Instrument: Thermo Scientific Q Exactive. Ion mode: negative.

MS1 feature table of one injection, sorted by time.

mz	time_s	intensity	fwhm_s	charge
860.994	1034	6.7e5	19	-
796.959	1034	3.4e5	11	-
643.979	1034	3.3e5	2	-
280.978	1034	3.2e5	3	-
804.462	1034	3.1e5	2	-
227.005	1034	2.8e5	2	-
72.009	1034	2.6e5	6	-
344.809	1034	1.4e5	7	-
595.462	1034	1.4e5	2	-
817.008	1034	5.8e5	5	-
735.507	1034	4.4e5	4	-
932.525	1034	4.0e5	5	-
860.939	1034	3.1e5	2	-
927.464	1034	2.6e5	6	-
829.989	1034	1.5e5	3	-
915.989	1034	1.4e5	2	-
612.501	1034	1.3e5	2	-
918.978	1034	9.4e5	34	-
681.959	1034	2.9e5	2	-
472.012	1034	1.6e5	4	-
942.996	1034	1.4e5	2	-
141.067	1034	9.4e5	5	-
756.981	1034	3.3e5	2	-
788.988	1034	2.9e5	5	-
736.007	1034	1.6e5	3	-
330.989	1034	1.3e5	2	-
83.025	1035	7.2e5	2	-
109.041	1035	4.9e5	2	-
665.984	1035	2.8e5	3	-
619.020	1035	2.5e5	11	-
97.026	1035	1.6e5	4	-
587.976	1035	1.6e5	2	-
248.986	1035	1.5e5	4	-
98.975	1035	1.3e5	12	-
534.980	1035	4.0e5	9	-
521.968	1035	2.9e5	5	-
480.968	1035	2.8e5	3	-
554.014	1035	6.6e5	11	-
624.482	1035	6.1e5	4	-
781.002	1035	5.3e5	4	-
612.001	1035	4.5e5	3	-
951.994	1035	3.9e5	2	-
504.996	1035	3.2e5	2	-
774.973	1035	1.5e5	5	-
720.951	1035	1.2e5	4	-
336.970	1035	1.1e5	2	-
792.982	1036	4.2e5	3	-
886.465	1036	4.2e5	4	-
706.984	1036	3.4e5	2	-
553.963	1036	1.3e5	2	-
551.977	1036	1.1e5	2	-
592.030	1036	5.9e5	6	-
910.991	1036	5.8e5	1	-
653.504	1036	3.4e5	3	-
472.036	1036	3.4e5	2	-
981.013	1036	2.7e5	2	-
258.987	1036	2.7e5	4	-
524.967	1036	2.7e5	2	-
887.031	1036	1.5e5	10	-
691.187	1036	1.4e5	8	-
171.028	1036	1.3e5	2	-
728.020	1036	5.2e5	4	-
985.507	1036	4.2e5	7	-
956.488	1036	3.7e5	5	-
494.995	1036	3.5e5	4	-
900.011	1036	2.9e5	2	-
792.482	1037	7.8e5	10	-
639.956	1037	3.4e5	6	-
814.017	1037	3.3e5	4	-
138.020	1037	3.3e5	2	-
764.026	1037	3.2e5	5	-
711.470	1037	1.4e5	2	-
764.526	1037	1.3e5	2	-
961.545	1037	1.2e5	2	-
124.002	1037	7.0e5	44	-
776.007	1037	6.8e5	9	2
82.003	1037	6.8e5	3	-
788.488	1037	5.6e5	2	2
714.954	1037	5.6e5	2	-
603.974	1037	5.3e5	1	-
915.486	1037	4.9e5	6	-
142.075	1037	4.7e5	9	-
563.514	1037	4.6e5	2	-
605.017	1037	4.4e5	1	-
595.491	1037	3.4e5	5	-
911.491	1037	3.4e5	7	-
633.979	1037	3.2e5	2	-
992.993	1037	3.0e5	2	-
763.461	1037	2.6e5	5	-
262.876	1037	2.4e5	17	-
586.997	1037	1.5e5	4	-
344.812	1037	1.3e5	5	-
815.942	1037	1.3e5	3	-
756.540	1037	7.1e5	6	-
616.997	1037	6.1e5	6	-
903.505	1037	5.9e5	9	-
805.029	1037	4.5e5	1	-
643.978	1037	4.0e5	3	-
933.027	1037	3.3e5	2	-
509.987	1037	2.9e5	3	-
673.972	1037	1.6e5	2	-
488.983	1037	1.6e5	2	-
550.618	1037	1.4e5	12	-
862.504	1038	7.9e5	15	-
723.024	1038	3.6e5	2	-
628.978	1038	1.3e5	2	-
628.477	1038	6.2e5	16	-
144.024	1038	5.4e5	6	-
688.972	1038	3.4e5	4	-
592.976	1038	2.9e5	4	-
365.964	1038	2.7e5	5	-
82.003	1038	7.4e5	4	-
891.525	1038	7.3e5	5	-
715.539	1038	7.1e5	11	-
973.527	1038	5.2e5	4	-
97.027	1038	3.2e5	2	-
330.989	1038	2.9e5	2	-
934.953	1038	2.3e5	4	-
704.001	1038	1.7e5	4	-
741.981	1038	1.4e5	2	-
710.479	1038	7.9e5	12	-
874.485	1038	5.4e5	7	-
920.045	1038	5.3e5	4	-
644.974	1038	4.3e5	9	-
747.988	1038	3.3e5	2	-
726.978	1038	3.3e5	4	-
870.490	1038	3.1e5	7	-
846.028	1038	1.6e5	2	-
919.997	1038	1.4e5	3	-
298.931	1038	1.2e5	2	-
387.271	1039	8.5e5	10	-
109.041	1039	4.8e5	2	-
113.993	1039	3.5e5	3	-
879.544	1039	3.3e5	7	-
98.025	1039	3.1e5	2	-
997.487	1039	3.0e5	7	-
199.170	1039	2.8e5	3	-
424.982	1039	2.7e5	4	-
968.467	1039	2.7e5	3	-
95.025	1039	2.4e5	5	-
785.012	1039	1.7e5	5	-
101.011	1039	1.6e5	3	-
346.009	1039	1.3e5	5	-
565.968	1039	4.9e5	2	-
636.492	1039	3.4e5	5	-
263.152	1039	1.3e5	10	-
591.992	1039	2.6e5	4	-
692.972	1040	5.2e5	8	-
537.016	1040	4.5e5	3	-
845.464	1040	4.1e5	3	-
920.545	1040	3.4e5	7	-
265.074	1040	1.5e5	6	-
555.015	1040	1.4e5	5	-
944.005	1040	8.4e5	9	-
932.525	1040	6.4e5	3	-
838.543	1040	6.1e5	3	-
255.233	1040	1.7e5	8	-
873.983	1040	9.0e5	15	-
717.016	1040	8.2e5	14	-
850.523	1040	7.2e5	10	2
955.987	1040	6.4e5	2	2
576.997	1040	4.8e5	4	-
676.992	1040	4.0e5	5	-
706.986	1040	2.9e5	2	-
911.991	1040	1.6e5	3	-
691.188	1040	1.3e5	5	-
870.992	1040	1.3e5	5	-
386.777	1041	8.0e5	9	-
455.013	1041	6.0e5	5	-
674.538	1041	5.1e5	3	-
451.989	1041	5.1e5	3	-
952.493	1041	4.5e5	2	-
863.004	1041	3.9e5	3	-
546.474	1041	3.7e5	2	-
977.020	1041	3.0e5	2	-
932.025	1041	9.0e5	4	-
610.969	1041	8.7e5	18	-
387.267	1041	8.3e5	5	-
973.026	1041	7.4e5	8	-
885.963	1041	6.0e5	5	-
721.958	1041	5.2e5	4	-
522.011	1041	5.1e5	3	-
899.010	1041	5.0e5	2	-
858.010	1041	4.8e5	2	-
636.017	1041	3.8e5	3	-
897.500	1041	3.8e5	24	-
521.969	1041	3.3e5	5	-
882.471	1041	3.1e5	4	-
140.009	1041	2.9e5	5	-
504.996	1041	2.9e5	2	-
729.974	1041	2.8e5	4	-
727.482	1041	1.7e5	3	-
899.512	1041	1.7e5	3	-
695.005	1041	1.7e5	5	-
621.009	1041	1.4e5	5	-
838.041	1041	8.2e5	6	-
803.961	1041	7.0e5	7	-
797.542	1041	6.9e5	2	-
944.507	1041	6.1e5	5	-
996.987	1041	5.2e5	3	-
